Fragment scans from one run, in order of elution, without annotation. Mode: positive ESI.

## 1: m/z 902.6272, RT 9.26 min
115.075: 6 | 117.091: 11 | 175.135: 7 | 231.931: 6 | 365.134: 8 | 587.539: 13 | 679.456: 6 | 732.643: 8 | 733.664: 6 | 899.627: 12 | 900.150: 22 | 900.284: 6 | 900.643: 30 | 902.628: 100

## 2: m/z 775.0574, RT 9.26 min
101.095: 30 | 117.090: 76 | 200.126: 31 | 229.148: 38 | 242.184: 42 | 322.724: 38 | 323.273: 30 | 337.103: 97 | 584.354: 37 | 693.984: 32 | 757.001: 41 | 772.046: 31 | 772.888: 36 | 775.063: 100

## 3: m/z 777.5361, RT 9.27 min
81.032: 7 | 87.046: 6 | 101.099: 5 | 117.088: 6 | 157.123: 12 | 175.137: 7 | 186.125: 5 | 206.139: 6 | 429.278: 4 | 719.494: 5 | 775.064: 14 | 775.559: 27 | 776.034: 6 | 777.535: 100

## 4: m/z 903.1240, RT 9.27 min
81.032: 6 | 99.080: 5 | 175.130: 4 | 244.169: 4 | 337.114: 5 | 389.251: 4 | 587.540: 6 | 732.635: 4 | 899.641: 6 | 900.144: 17 | 900.658: 12 | 901.117: 11 | 901.622: 14 | 903.124: 100

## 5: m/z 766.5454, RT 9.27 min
117.086: 12 | 157.119: 11 | 206.143: 12 | 487.323: 11 | 762.512: 33 | 762.865: 12 | 763.014: 60 | 763.203: 18 | 763.518: 43 | 763.839: 21 | 764.029: 12 | 764.192: 69 | 764.523: 100 | 764.864: 73

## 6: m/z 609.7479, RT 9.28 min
81.031: 23 | 99.083: 10 | 117.093: 27 | 177.016: 8 | 235.143: 7 | 267.076: 8 | 267.179: 9 | 275.080: 7 | 371.243: 8 | 514.887: 8 | 588.014: 11 | 602.011: 8 | 606.539: 7 | 609.747: 100

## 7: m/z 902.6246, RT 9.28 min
117.091: 3 | 175.132: 6 | 233.175: 3 | 273.187: 3 | 587.544: 5 | 732.642: 5 | 899.130: 3 | 899.306: 4 | 899.638: 5 | 899.960: 3 | 900.140: 23 | 900.544: 3 | 900.649: 24 | 902.625: 100

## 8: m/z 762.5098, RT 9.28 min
99.082: 24 | 115.074: 14 | 157.121: 28 | 175.135: 11 | 177.120: 11 | 235.160: 15 | 264.187: 9 | 409.270: 9 | 487.324: 12 | 505.334: 10 | 760.034: 37 | 760.528: 16 | 760.974: 9 | 762.512: 100

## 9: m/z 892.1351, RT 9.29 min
81.030: 21 | 87.043: 20 | 117.090: 100 | 118.094: 22 | 175.130: 65 | 186.121: 20 | 215.147: 25 | 233.172: 61 | 244.169: 11 | 273.187: 11 | 539.243: 13 | 561.356: 13 | 603.412: 13 | 841.560: 12

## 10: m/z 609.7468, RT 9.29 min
81.031: 28 | 99.079: 11 | 117.092: 16 | 181.971: 10 | 215.146: 14 | 267.175: 16 | 268.992: 11 | 284.819: 10 | 337.104: 10 | 400.744: 8 | 534.069: 9 | 607.369: 9 | 607.488: 10 | 609.750: 100

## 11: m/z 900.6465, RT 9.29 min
117.090: 44 | 124.087: 12 | 175.131: 21 | 233.176: 15 | 337.100: 18 | 365.145: 14 | 429.277: 14 | 447.301: 20 | 735.480: 13 | 814.526: 18 | 842.589: 13 | 898.162: 16 | 898.687: 21 | 900.646: 100

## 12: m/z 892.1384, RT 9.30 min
81.031: 26 | 117.090: 100 | 159.136: 10 | 175.132: 31 | 186.125: 15 | 215.147: 36 | 233.176: 30 | 244.163: 42 | 273.185: 22 | 302.206: 15 | 313.190: 12 | 539.244: 17 | 540.245: 13 | 888.116: 10

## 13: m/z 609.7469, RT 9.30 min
87.044: 6 | 175.129: 11 | 186.120: 13 | 244.168: 6 | 273.191: 9 | 337.111: 6 | 349.247: 7 | 505.331: 8 | 593.360: 8 | 602.084: 7 | 605.235: 9 | 606.557: 7 | 607.773: 9 | 609.749: 100

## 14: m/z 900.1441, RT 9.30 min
81.027: 14 | 117.091: 19 | 175.132: 26 | 233.176: 18 | 313.194: 13 | 337.104: 14 | 587.556: 12 | 732.651: 12 | 735.482: 12 | 737.496: 15 | 814.547: 17 | 841.576: 13 | 897.686: 12 | 900.142: 100

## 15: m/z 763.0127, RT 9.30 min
81.031: 23 | 99.075: 15 | 157.121: 27 | 206.137: 20 | 215.169: 12 | 233.176: 16 | 235.156: 14 | 371.239: 14 | 739.501: 14 | 741.013: 12 | 760.041: 19 | 760.537: 17 | 761.033: 18 | 763.015: 100

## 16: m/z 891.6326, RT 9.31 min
99.082: 17 | 101.094: 12 | 117.090: 100 | 175.132: 61 | 186.121: 31 | 215.147: 37 | 233.176: 36 | 244.165: 33 | 273.190: 18 | 291.218: 24 | 360.751: 14 | 389.258: 14 | 887.608: 16 | 888.088: 16

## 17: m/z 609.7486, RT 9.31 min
81.030: 8 | 117.091: 10 | 157.122: 4 | 175.132: 4 | 233.169: 5 | 247.829: 6 | 261.168: 5 | 267.182: 4 | 302.212: 4 | 561.354: 4 | 607.693: 5 | 607.753: 6 | 608.163: 4 | 609.749: 100

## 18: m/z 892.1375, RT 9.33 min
115.075: 20 | 117.090: 100 | 175.133: 69 | 186.123: 20 | 190.901: 12 | 215.143: 23 | 233.172: 21 | 244.164: 29 | 270.714: 16 | 273.191: 18 | 302.206: 17 | 349.258: 23 | 539.236: 13 | 888.120: 13

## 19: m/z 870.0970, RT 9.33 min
87.043: 16 | 459.208: 7 | 460.220: 14 | 461.234: 9 | 533.255: 49 | 534.256: 27 | 592.268: 28 | 593.275: 100 | 594.279: 31 | 595.278: 10 | 849.569: 14 | 850.076: 8 | 866.094: 7 | 870.088: 16

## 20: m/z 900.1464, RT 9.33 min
115.073: 25 | 117.091: 41 | 176.142: 16 | 233.171: 29 | 273.186: 20 | 291.218: 20 | 302.213: 16 | 365.142: 17 | 732.662: 23 | 815.035: 20 | 841.913: 17 | 842.275: 27 | 897.611: 17 | 900.141: 100

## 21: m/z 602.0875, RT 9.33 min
81.030: 69 | 87.047: 33 | 108.088: 26 | 117.090: 100 | 175.135: 40 | 186.127: 53 | 255.154: 41 | 302.199: 28 | 331.207: 43 | 365.143: 51 | 496.830: 28 | 583.401: 27 | 598.740: 29 | 599.056: 38

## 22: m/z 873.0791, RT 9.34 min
87.044: 13 | 461.236: 6 | 505.223: 5 | 533.252: 29 | 534.258: 15 | 592.266: 9 | 593.273: 50 | 594.272: 17 | 849.575: 11 | 870.104: 30 | 870.605: 26 | 871.103: 18 | 871.576: 100 | 873.082: 98

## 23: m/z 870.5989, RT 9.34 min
87.043: 12 | 117.091: 11 | 207.124: 12 | 460.224: 10 | 461.227: 8 | 533.256: 57 | 534.268: 21 | 592.271: 26 | 593.274: 100 | 594.283: 37 | 849.566: 11 | 850.081: 11 | 850.571: 7 | 870.599: 35

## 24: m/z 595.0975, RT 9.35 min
81.032: 16 | 99.075: 14 | 108.088: 14 | 115.078: 14 | 117.089: 47 | 175.132: 39 | 186.121: 19 | 195.146: 13 | 215.144: 21 | 233.172: 46 | 282.288: 15 | 310.312: 100 | 311.313: 28 | 327.337: 31

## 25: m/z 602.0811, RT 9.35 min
81.030: 54 | 87.042: 32 | 117.089: 100 | 127.145: 22 | 175.128: 38 | 233.173: 63 | 273.186: 49 | 337.106: 23 | 342.214: 30 | 342.719: 21 | 385.369: 20 | 582.384: 22 | 599.728: 30 | 600.405: 31

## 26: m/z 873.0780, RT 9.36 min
87.043: 13 | 459.212: 6 | 460.217: 7 | 533.254: 28 | 534.257: 7 | 592.268: 12 | 593.277: 42 | 594.279: 11 | 850.082: 5 | 870.102: 29 | 870.600: 21 | 871.109: 13 | 871.572: 71 | 873.084: 100

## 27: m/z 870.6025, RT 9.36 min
87.046: 30 | 99.080: 13 | 533.256: 56 | 534.256: 36 | 592.267: 57 | 593.273: 100 | 594.281: 40 | 595.293: 18 | 849.573: 21 | 850.063: 23 | 850.569: 11 | 867.622: 18 | 868.122: 12 | 870.595: 45

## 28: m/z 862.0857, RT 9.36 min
81.031: 17 | 87.044: 100 | 175.129: 8 | 200.122: 26 | 203.124: 15 | 229.148: 17 | 258.160: 11 | 261.175: 19 | 284.704: 11 | 316.208: 11 | 319.204: 9 | 345.230: 8 | 777.531: 8 | 858.615: 9

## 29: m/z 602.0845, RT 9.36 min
81.031: 89 | 87.041: 70 | 99.083: 61 | 115.074: 66 | 117.090: 92 | 157.103: 54 | 175.133: 69 | 265.144: 53 | 351.743: 53 | 365.137: 50 | 525.846: 82 | 599.080: 82 | 599.532: 100 | 599.737: 53

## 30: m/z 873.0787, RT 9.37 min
87.044: 13 | 460.224: 5 | 533.251: 17 | 534.257: 6 | 592.270: 5 | 593.273: 36 | 594.278: 9 | 849.569: 10 | 850.086: 11 | 870.102: 34 | 870.601: 24 | 871.106: 14 | 871.573: 82 | 873.081: 100

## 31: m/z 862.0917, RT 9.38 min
81.032: 16 | 87.043: 100 | 99.084: 13 | 115.077: 20 | 117.092: 45 | 175.131: 12 | 200.121: 24 | 203.126: 21 | 229.105: 12 | 229.143: 37 | 233.176: 18 | 261.171: 12 | 287.181: 18 | 858.570: 13

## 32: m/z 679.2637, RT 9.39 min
337.105: 57 | 338.104: 12 | 365.136: 100 | 366.139: 24 | 677.407: 17

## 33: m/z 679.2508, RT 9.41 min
337.105: 41 | 338.106: 9 | 365.137: 100 | 366.140: 20 | 367.152: 5 | 677.403: 12

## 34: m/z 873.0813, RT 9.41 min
87.043: 11 | 207.126: 9 | 533.255: 46 | 534.256: 16 | 535.266: 10 | 592.267: 23 | 593.272: 80 | 594.283: 26 | 850.076: 13 | 870.101: 31 | 870.598: 28 | 871.111: 16 | 871.571: 77 | 873.080: 100

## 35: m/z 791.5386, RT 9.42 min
117.088: 15 | 157.122: 17 | 190.902: 19 | 215.165: 12 | 282.195: 13 | 349.249: 12 | 445.235: 18 | 747.491: 13 | 768.537: 12 | 769.025: 16 | 788.009: 13 | 789.056: 26 | 789.558: 46 | 791.529: 100

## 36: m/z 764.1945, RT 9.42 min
99.078: 10 | 101.070: 16 | 115.075: 8 | 195.147: 6 | 233.174: 7 | 313.199: 6 | 360.260: 7 | 380.248: 7 | 438.790: 11 | 447.299: 6 | 467.307: 9 | 554.877: 8 | 762.528: 41 | 764.192: 100

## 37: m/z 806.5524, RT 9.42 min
81.035: 13 | 101.095: 14 | 108.085: 21 | 115.108: 12 | 117.093: 17 | 175.131: 18 | 200.123: 12 | 251.188: 14 | 273.189: 18 | 802.887: 16 | 804.080: 21 | 804.594: 17 | 805.015: 13 | 806.562: 100

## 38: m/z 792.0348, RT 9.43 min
87.045: 8 | 99.081: 16 | 115.078: 8 | 117.090: 17 | 157.110: 8 | 157.121: 11 | 233.172: 9 | 235.166: 8 | 689.451: 7 | 768.520: 8 | 789.054: 14 | 789.576: 9 | 790.048: 13 | 792.034: 100

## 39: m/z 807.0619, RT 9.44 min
101.073: 6 | 117.091: 8 | 186.125: 6 | 206.140: 11 | 233.160: 8 | 465.334: 6 | 466.296: 11 | 563.371: 6 | 759.512: 6 | 804.080: 23 | 804.575: 14 | 805.094: 7 | 805.536: 19 | 807.053: 100

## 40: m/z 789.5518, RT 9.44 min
157.120: 59 | 175.129: 21 | 322.237: 16 | 337.105: 17 | 353.243: 14 | 747.484: 22 | 755.708: 13 | 765.491: 13 | 769.523: 13 | 785.515: 40 | 786.017: 50 | 786.545: 100 | 787.033: 47 | 787.547: 34

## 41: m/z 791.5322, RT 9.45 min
101.095: 8 | 117.091: 7 | 157.123: 39 | 177.117: 8 | 190.902: 10 | 215.162: 8 | 233.171: 7 | 264.182: 8 | 291.211: 7 | 787.560: 11 | 788.525: 8 | 789.047: 17 | 789.557: 46 | 791.536: 100

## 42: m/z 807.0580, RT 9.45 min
87.043: 31 | 99.075: 9 | 101.097: 11 | 117.089: 13 | 157.125: 8 | 166.130: 8 | 175.132: 8 | 215.145: 8 | 727.478: 8 | 804.072: 13 | 804.569: 18 | 805.080: 16 | 805.525: 16 | 807.062: 100

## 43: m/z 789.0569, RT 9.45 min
99.080: 21 | 177.115: 18 | 262.069: 17 | 762.502: 17 | 768.536: 19 | 769.034: 15 | 769.540: 16 | 785.516: 75 | 785.572: 20 | 786.019: 53 | 786.529: 100 | 787.036: 49 | 787.546: 28 | 789.057: 39

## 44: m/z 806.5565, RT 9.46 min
87.043: 5 | 99.079: 5 | 117.090: 13 | 157.119: 8 | 207.149: 6 | 337.102: 7 | 430.294: 4 | 467.317: 5 | 492.870: 5 | 785.544: 5 | 802.596: 7 | 804.075: 9 | 804.578: 12 | 806.556: 100

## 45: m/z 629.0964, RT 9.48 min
81.029: 14 | 115.077: 10 | 117.091: 8 | 175.137: 8 | 186.124: 14 | 190.903: 15 | 245.176: 8 | 286.842: 7 | 331.208: 8 | 337.108: 11 | 516.851: 8 | 524.688: 11 | 603.409: 9 | 629.100: 100

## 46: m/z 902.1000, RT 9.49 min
87.043: 24 | 115.075: 4 | 203.127: 4 | 258.162: 4 | 337.105: 5 | 878.599: 9 | 879.101: 10 | 899.127: 14 | 899.285: 4 | 899.559: 4 | 899.628: 19 | 899.964: 5 | 900.126: 21 | 902.102: 100

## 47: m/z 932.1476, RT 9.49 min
81.029: 4 | 117.089: 4 | 175.119: 5 | 233.176: 4 | 273.200: 3 | 313.195: 8 | 332.243: 3 | 795.545: 3 | 871.656: 2 | 929.165: 12 | 929.668: 19 | 930.185: 9 | 930.632: 17 | 932.146: 100

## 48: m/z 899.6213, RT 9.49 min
81.032: 24 | 87.044: 55 | 117.090: 19 | 203.124: 26 | 337.103: 25 | 841.930: 31 | 842.574: 33 | 878.591: 45 | 879.107: 27 | 879.601: 23 | 896.636: 18 | 897.146: 33 | 897.665: 14 | 899.633: 100

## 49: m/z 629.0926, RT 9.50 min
81.030: 24 | 117.092: 28 | 157.120: 12 | 175.133: 18 | 190.903: 11 | 215.148: 12 | 233.137: 8 | 264.185: 8 | 302.214: 12 | 337.109: 14 | 621.426: 8 | 626.457: 12 | 627.440: 10 | 629.096: 100

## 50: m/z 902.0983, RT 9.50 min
87.044: 13 | 175.128: 3 | 203.124: 3 | 258.163: 3 | 842.244: 3 | 878.590: 7 | 879.103: 5 | 898.941: 3 | 899.118: 27 | 899.551: 3 | 899.622: 26 | 899.973: 3 | 900.128: 24 | 902.102: 100

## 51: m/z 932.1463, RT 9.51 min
99.080: 3 | 117.090: 10 | 175.134: 5 | 233.178: 4 | 337.099: 3 | 447.293: 3 | 791.580: 3 | 880.620: 4 | 928.663: 6 | 929.174: 21 | 929.661: 12 | 930.180: 10 | 930.637: 14 | 932.147: 100

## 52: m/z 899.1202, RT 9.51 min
81.030: 10 | 87.044: 62 | 145.087: 8 | 206.140: 10 | 438.800: 10 | 815.040: 11 | 841.577: 22 | 841.902: 13 | 878.588: 33 | 879.098: 41 | 879.602: 37 | 896.653: 18 | 897.147: 16 | 899.120: 100

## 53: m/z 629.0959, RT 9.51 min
81.031: 12 | 117.090: 15 | 157.106: 7 | 175.134: 7 | 190.902: 12 | 215.115: 5 | 215.144: 6 | 229.149: 5 | 233.170: 6 | 267.181: 6 | 495.306: 6 | 603.412: 6 | 627.443: 9 | 629.096: 100

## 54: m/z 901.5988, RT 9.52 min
87.043: 11 | 175.131: 3 | 203.130: 2 | 229.143: 3 | 842.243: 3 | 878.595: 8 | 879.099: 10 | 879.596: 3 | 898.943: 2 | 899.122: 32 | 899.274: 4 | 899.620: 30 | 899.938: 2 | 901.600: 100

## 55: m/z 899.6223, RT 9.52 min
87.044: 77 | 233.178: 15 | 337.106: 15 | 841.589: 25 | 841.950: 13 | 842.929: 13 | 849.570: 12 | 878.582: 39 | 879.089: 40 | 879.582: 25 | 880.107: 14 | 896.648: 20 | 897.641: 19 | 899.622: 100

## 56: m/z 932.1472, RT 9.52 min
117.091: 5 | 273.164: 2 | 337.105: 3 | 563.393: 2 | 853.591: 2 | 901.588: 2 | 927.807: 2 | 928.237: 2 | 929.160: 9 | 929.586: 2 | 929.668: 13 | 930.174: 6 | 930.637: 11 | 932.149: 100

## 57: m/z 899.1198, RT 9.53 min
87.044: 38 | 117.090: 11 | 145.086: 7 | 814.527: 8 | 841.574: 10 | 841.923: 13 | 842.572: 8 | 878.607: 20 | 879.093: 17 | 879.604: 15 | 894.580: 8 | 896.636: 12 | 897.148: 25 | 899.121: 100

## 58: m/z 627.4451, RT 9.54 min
81.031: 100 | 87.045: 29 | 117.092: 51 | 190.895: 24 | 215.145: 57 | 233.176: 26 | 244.164: 52 | 247.834: 25 | 267.180: 45 | 309.847: 23 | 407.297: 39 | 554.387: 29 | 613.216: 28 | 621.420: 25

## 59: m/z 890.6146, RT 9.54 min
87.043: 100 | 101.076: 12 | 101.094: 15 | 115.077: 12 | 117.090: 49 | 200.117: 26 | 203.131: 29 | 229.143: 26 | 261.170: 17 | 287.186: 15 | 313.201: 14 | 316.205: 14 | 807.054: 15 | 888.105: 13

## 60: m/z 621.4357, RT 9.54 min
87.046: 13 | 108.082: 16 | 115.080: 12 | 117.090: 57 | 175.130: 13 | 215.148: 22 | 273.189: 20 | 325.223: 12 | 573.373: 13 | 575.360: 12 | 618.745: 17 | 619.077: 12 | 619.367: 100 | 619.449: 33

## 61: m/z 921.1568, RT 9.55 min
115.073: 24 | 117.090: 100 | 175.133: 92 | 215.146: 46 | 233.173: 41 | 244.164: 44 | 273.185: 49 | 291.215: 22 | 677.974: 25 | 789.982: 33 | 916.620: 23 | 917.153: 23 | 918.964: 27 | 919.635: 35

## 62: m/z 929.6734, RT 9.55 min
87.051: 13 | 117.091: 73 | 175.132: 32 | 233.177: 20 | 273.188: 17 | 337.106: 15 | 389.255: 16 | 698.974: 15 | 844.075: 24 | 844.582: 15 | 920.644: 15 | 920.695: 13 | 921.164: 24 | 929.677: 100

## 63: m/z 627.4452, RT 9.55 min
101.096: 28 | 117.089: 100 | 157.120: 50 | 175.132: 30 | 190.899: 77 | 215.140: 28 | 233.174: 37 | 273.185: 33 | 290.831: 41 | 302.216: 50 | 305.874: 38 | 623.789: 29 | 625.414: 40 | 627.436: 58

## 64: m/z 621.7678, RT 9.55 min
117.091: 33 | 186.118: 14 | 208.909: 12 | 215.009: 10 | 215.142: 12 | 244.164: 13 | 267.182: 19 | 291.229: 12 | 305.881: 18 | 309.229: 11 | 573.364: 16 | 603.405: 13 | 618.739: 14 | 619.364: 100

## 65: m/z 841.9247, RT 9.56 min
87.045: 11 | 150.193: 8 | 157.102: 10 | 215.143: 6 | 337.109: 17 | 371.243: 7 | 447.295: 9 | 497.344: 8 | 525.361: 10 | 603.422: 7 | 795.543: 11 | 839.934: 32 | 840.277: 18 | 841.919: 100

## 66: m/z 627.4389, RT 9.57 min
117.092: 67 | 175.131: 87 | 186.123: 100 | 190.902: 93 | 203.976: 74 | 215.143: 86 | 233.181: 49 | 244.169: 59 | 273.187: 86 | 381.701: 49 | 513.248: 60 | 522.397: 59 | 625.334: 51 | 625.391: 67

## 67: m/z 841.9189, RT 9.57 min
101.095: 6 | 117.092: 11 | 273.186: 9 | 337.105: 23 | 554.372: 6 | 563.374: 7 | 612.422: 8 | 737.500: 6 | 783.526: 7 | 838.617: 7 | 839.249: 10 | 839.938: 16 | 840.260: 21 | 841.914: 100

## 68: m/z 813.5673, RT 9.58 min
157.120: 8 | 206.138: 9 | 337.110: 10 | 434.243: 9 | 447.227: 14 | 507.280: 15 | 534.259: 24 | 535.269: 100 | 536.282: 22 | 537.268: 10 | 729.012: 10 | 748.909: 8 | 812.045: 14 | 813.565: 96

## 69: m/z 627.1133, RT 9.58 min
117.091: 33 | 186.122: 32 | 190.902: 100 | 215.152: 37 | 244.167: 28 | 267.175: 28 | 337.114: 29 | 345.070: 38 | 443.527: 39 | 513.257: 49 | 514.262: 47 | 556.056: 28 | 625.383: 56 | 627.106: 31

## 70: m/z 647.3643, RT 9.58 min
337.102: 100 | 338.107: 9 | 647.367: 23

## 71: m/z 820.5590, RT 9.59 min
81.032: 15 | 117.090: 34 | 157.123: 15 | 175.133: 28 | 264.181: 14 | 337.102: 29 | 365.134: 26 | 371.244: 16 | 764.178: 23 | 764.528: 19 | 816.581: 20 | 818.080: 28 | 818.587: 22 | 820.555: 100

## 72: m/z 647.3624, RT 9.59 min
337.104: 100 | 338.109: 7 | 647.367: 35

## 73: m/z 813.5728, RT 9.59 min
99.082: 19 | 206.139: 9 | 215.161: 8 | 337.104: 7 | 435.250: 14 | 461.222: 14 | 503.321: 7 | 534.191: 7 | 534.263: 27 | 535.271: 94 | 536.265: 12 | 715.797: 7 | 791.404: 8 | 813.568: 100

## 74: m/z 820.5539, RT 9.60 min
99.083: 8 | 158.123: 7 | 159.141: 6 | 233.173: 6 | 337.106: 21 | 764.516: 11 | 797.548: 8 | 798.057: 12 | 816.555: 7 | 817.059: 6 | 818.092: 16 | 818.250: 7 | 818.585: 24 | 820.552: 100

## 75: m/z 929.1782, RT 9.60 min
81.031: 81 | 99.078: 92 | 117.089: 68 | 175.132: 79 | 233.179: 53 | 365.138: 58 | 417.261: 51 | 447.296: 100 | 505.336: 64 | 844.568: 89 | 881.560: 61 | 882.733: 50 | 926.647: 51 | 927.202: 94

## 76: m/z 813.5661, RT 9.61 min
87.044: 12 | 157.122: 14 | 337.102: 12 | 435.245: 11 | 447.223: 11 | 461.239: 14 | 462.246: 10 | 507.273: 22 | 508.279: 10 | 534.258: 19 | 535.271: 75 | 536.279: 26 | 812.057: 15 | 813.567: 100

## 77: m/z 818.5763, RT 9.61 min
117.092: 34 | 507.277: 30 | 535.274: 64 | 536.274: 40 | 537.279: 51 | 764.856: 25 | 798.059: 25 | 814.538: 72 | 815.044: 60 | 815.577: 100 | 816.057: 98 | 816.567: 29 | 817.059: 32 | 818.575: 56

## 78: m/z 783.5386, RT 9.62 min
87.043: 60 | 117.092: 37 | 175.129: 31 | 200.118: 23 | 203.124: 33 | 371.238: 28 | 438.792: 27 | 487.319: 39 | 526.686: 24 | 780.467: 26 | 780.519: 41 | 781.202: 52 | 781.541: 100 | 781.877: 73

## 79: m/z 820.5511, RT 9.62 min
87.043: 10 | 99.079: 13 | 117.090: 12 | 157.120: 9 | 206.137: 10 | 233.174: 7 | 337.107: 15 | 764.514: 13 | 797.541: 9 | 798.050: 8 | 817.085: 7 | 818.083: 31 | 818.580: 33 | 820.554: 100

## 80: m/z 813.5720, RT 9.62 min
87.044: 16 | 118.069: 7 | 157.116: 12 | 206.138: 15 | 235.162: 7 | 337.105: 10 | 505.345: 7 | 507.276: 25 | 534.266: 18 | 535.270: 100 | 536.268: 52 | 537.275: 13 | 729.017: 7 | 813.564: 93

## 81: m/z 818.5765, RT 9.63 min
117.089: 34 | 157.121: 26 | 291.215: 15 | 535.263: 36 | 536.276: 39 | 537.271: 27 | 797.551: 20 | 798.055: 28 | 814.541: 64 | 815.037: 56 | 815.564: 100 | 816.055: 66 | 816.574: 37 | 818.579: 53

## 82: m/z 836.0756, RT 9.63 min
99.080: 32 | 117.091: 32 | 157.121: 37 | 175.132: 31 | 233.174: 27 | 305.873: 37 | 337.105: 28 | 380.246: 26 | 429.280: 29 | 554.373: 40 | 583.381: 29 | 621.416: 26 | 833.602: 27 | 836.075: 100

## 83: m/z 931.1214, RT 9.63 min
157.125: 5 | 273.695: 5 | 737.532: 5 | 814.558: 6 | 845.095: 5 | 879.310: 5 | 907.613: 7 | 908.113: 16 | 908.613: 13 | 927.672: 6 | 928.129: 23 | 928.641: 16 | 929.148: 18 | 931.121: 100

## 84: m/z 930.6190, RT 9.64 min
87.044: 14 | 115.075: 3 | 117.089: 6 | 337.106: 4 | 365.138: 6 | 389.255: 2 | 841.904: 3 | 907.617: 7 | 908.117: 7 | 908.616: 3 | 928.147: 29 | 928.641: 38 | 929.008: 3 | 930.623: 100

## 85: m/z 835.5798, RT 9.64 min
87.043: 16 | 99.080: 15 | 117.094: 20 | 175.134: 15 | 244.166: 14 | 305.875: 14 | 325.225: 15 | 409.268: 20 | 438.786: 13 | 641.435: 16 | 641.939: 17 | 833.100: 16 | 833.598: 22 | 835.572: 100

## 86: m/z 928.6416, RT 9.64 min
81.032: 25 | 87.043: 83 | 157.122: 17 | 203.128: 33 | 331.212: 17 | 844.073: 19 | 907.628: 42 | 908.126: 59 | 908.629: 32 | 909.125: 21 | 926.156: 37 | 926.659: 23 | 926.682: 22 | 928.648: 100

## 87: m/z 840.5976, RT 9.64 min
157.120: 19 | 313.204: 18 | 337.105: 78 | 409.268: 17 | 447.296: 20 | 467.303: 18 | 525.353: 30 | 554.359: 18 | 621.425: 17 | 795.552: 19 | 836.583: 100 | 837.085: 39 | 837.573: 23 | 840.587: 38

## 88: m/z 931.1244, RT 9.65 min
87.045: 13 | 117.090: 6 | 175.129: 4 | 203.129: 5 | 233.174: 3 | 880.271: 3 | 902.102: 3 | 907.618: 10 | 908.117: 12 | 908.627: 4 | 928.144: 27 | 928.650: 35 | 929.153: 20 | 931.122: 100

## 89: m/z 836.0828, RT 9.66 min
99.081: 31 | 117.090: 31 | 175.134: 23 | 186.125: 27 | 337.102: 16 | 467.306: 16 | 496.333: 18 | 505.334: 20 | 525.354: 28 | 554.381: 16 | 621.416: 18 | 833.094: 26 | 833.604: 25 | 836.075: 100

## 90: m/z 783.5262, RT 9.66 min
81.031: 25 | 87.042: 23 | 175.135: 12 | 203.127: 12 | 287.686: 10 | 325.209: 10 | 337.106: 17 | 591.374: 14 | 779.508: 10 | 780.532: 13 | 781.217: 25 | 781.541: 52 | 781.871: 29 | 783.532: 100

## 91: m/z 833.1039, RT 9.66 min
101.092: 48 | 117.090: 77 | 157.125: 93 | 159.137: 49 | 228.817: 42 | 233.172: 50 | 264.183: 49 | 273.183: 62 | 306.209: 46 | 316.201: 40 | 337.104: 75 | 467.304: 54 | 641.424: 45 | 833.104: 100

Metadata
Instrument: maXis
Run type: blank
Project: Danone fermentation study
